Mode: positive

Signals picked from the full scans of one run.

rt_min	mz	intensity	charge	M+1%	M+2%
5.89	236.116	1.4e3	-	-	-
5.89	398.170	1.1e3	1	24	14
5.89	532.047	4.9e2	1	28	47
5.89	451.082	6.7e2	-	-	-
5.89	875.283	4.4e2	1	39	30
5.89	138.132	3.3e2	1	14	-
5.89	237.124	2.7e2	-	-	-
5.89	218.110	2.2e2	1	16	-
5.89	238.119	2.1e2	1	14	5
7.69	158.966	3.5e2	-	-	-
8.95	418.226	3.4e2	-	-	-
8.95	387.181	1.5e3	1	30	-
8.97	404.212	2.7e2	-	-	-
14.37	466.447	2.1e2	-	-	-
14.51	476.428	2.1e2	-	-	-
14.63	452.426	3.6e2	-	-	-
14.69	518.474	2.2e2	-	-	-
14.80	538.538	2.1e2	-	-	-
14.81	438.406	2.1e2	-	-	-
14.92	282.283	7.0e2	1	28	-
14.95	484.492	2.1e2	-	-	-
14.96	440.424	2.7e2	-	-	-
15.05	620.266	1.3e3	-	-	-
15.06	621.273	3.8e3	1	39	-
15.09	623.282	3.8e2	-	-	-
15.13	478.443	4.8e2	-	-	-
15.13	490.443	3.5e2	-	-	-
15.14	468.457	5.5e2	-	-	-
15.14	466.442	5.1e2	-	-	-
15.14	454.441	4.2e2	-	-	-
15.14	456.459	2.9e2	-	-	-
15.15	582.595	2.0e2	-	-	-
15.17	476.426	3.0e2	-	-	-
15.17	502.444	2.7e2	-	-	-
15.20	182.970	2.8e2	-	-	-
15.20	467.444	2.3e2	-	-	-
15.20	480.458	6.6e2	-	-	-
15.20	112.019	5.5e2	-	-	-
15.20	570.490	2.5e2	-	-	-
15.21	492.459	5.9e2	1	50	-
